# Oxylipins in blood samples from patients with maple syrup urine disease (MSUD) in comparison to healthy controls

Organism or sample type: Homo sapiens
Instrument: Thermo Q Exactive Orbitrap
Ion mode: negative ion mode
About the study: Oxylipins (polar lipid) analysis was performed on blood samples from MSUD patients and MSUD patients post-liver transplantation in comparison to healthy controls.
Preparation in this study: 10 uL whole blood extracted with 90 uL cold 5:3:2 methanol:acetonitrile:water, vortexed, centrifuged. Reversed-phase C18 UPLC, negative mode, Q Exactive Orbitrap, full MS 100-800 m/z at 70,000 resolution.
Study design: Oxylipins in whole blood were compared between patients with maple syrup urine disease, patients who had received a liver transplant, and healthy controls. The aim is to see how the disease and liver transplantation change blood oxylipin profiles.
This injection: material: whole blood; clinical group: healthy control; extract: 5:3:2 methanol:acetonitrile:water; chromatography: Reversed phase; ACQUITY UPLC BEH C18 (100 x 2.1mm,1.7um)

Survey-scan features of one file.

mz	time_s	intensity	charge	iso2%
393.172	291	3.6e5	1	-
387.252	291	3.6e5	1	-
507.273	291	3.1e5	1	-
520.266	291	2.5e5	1	-
249.149	291	2.3e5	1	-
624.352	291	1.2e5	1	-
485.326	291	8.3e4	1	-
487.342	291	7.5e4	1	-
503.335	291	5.7e4	-	-
461.159	291	5.4e4	-	-
413.306	291	5.1e4	-	-
596.335	291	4.4e4	-	-
634.334	292	4.6e5	1	-
447.064	292	2.8e5	1	25
556.318	292	2.3e5	-	-
506.324	292	1.9e5	-	-
183.012	292	1.1e5	-	-
702.322	292	9.9e4	-	-
225.007	292	7.3e4	-	-
507.352	292	6.4e4	-	-
618.310	292	5.2e4	-	-
185.117	292	1.4e5	-	-
273.186	292	7.1e4	-	-
558.314	292	6.9e4	-	-
744.294	292	6.7e4	-	-
281.248	292	5.5e4	-	-
722.300	292	4.9e4	-	-
504.275	292	4.2e4	-	-
670.290	292	1.8e5	-	-
655.312	292	1.1e5	-	-
616.361	292	1.0e5	1	-
738.277	292	6.0e4	-	-
257.212	292	5.0e4	-	-
612.260	293	2.1e5	-	-
593.297	293	1.1e5	-	-
495.747	293	1.0e5	2	-
648.375	293	6.7e4	-	-
588.308	293	9.8e4	-	-
540.663	293	4.9e4	-	-
434.239	293	4.3e4	-	-
617.063	293	4.3e4	-	-
526.293	293	4.2e5	1	8
135.084	293	2.5e5	-	-
517.391	293	1.9e5	-	-
788.511	293	9.4e4	1	-
635.379	293	9.0e4	1	-
224.069	293	8.7e4	-	-
585.360	293	8.0e4	-	-
135.334	293	6.6e4	-	-
203.940	293	5.8e4	-	-
496.267	293	4.2e4	-	-
695.370	294	4.3e4	-	-
295.228	294	3.6e5	1	-
244.985	294	5.3e4	-	-
409.237	294	4.7e4	-	-
369.301	294	7.7e4	-	-
460.284	295	2.1e5	1	-
584.356	295	1.7e5	-	-
363.254	295	1.0e5	1	-
198.941	295	8.6e4	-	-
457.353	295	8.5e4	-	-
481.256	295	4.4e4	-	-
546.283	295	3.9e5	1	7
592.296	295	3.8e5	-	-
389.270	295	2.3e5	1	-
367.216	295	1.8e5	1	-
319.264	295	1.6e5	1	-
202.939	295	1.0e5	-	-
624.291	295	7.9e4	1	-
554.288	295	7.5e4	-	-
287.223	295	5.4e4	-	-
457.236	295	3.7e5	1	-
654.310	295	3.0e5	-	-
613.264	295	8.1e4	-	-
570.342	295	6.8e4	-	-
455.373	295	6.1e4	-	-
671.293	295	6.1e4	-	-
415.321	295	5.4e4	-	-
656.312	295	5.4e4	-	-
236.930	295	5.4e4	-	-
688.261	295	5.0e4	-	-
623.341	295	4.4e4	-	-
676.306	296	4.4e5	1	-
598.290	296	1.7e5	1	35
709.387	296	1.4e5	1	-
590.347	296	1.2e5	1	-
744.294	296	9.0e4	1	-
660.287	296	6.1e4	-	-
552.332	296	5.7e4	-	-
621.305	296	2.5e5	1	-
638.367	296	2.2e5	1	11
319.228	296	4.4e4	-	-
666.278	296	4.4e4	-	-
269.212	296	2.7e5	1	-
570.284	296	2.2e5	-	-
536.301	296	6.3e4	-	-
698.425	296	4.4e4	-	-
249.186	297	5.1e5	1	-
393.172	297	1.4e5	-	-
411.242	297	9.3e4	1	-
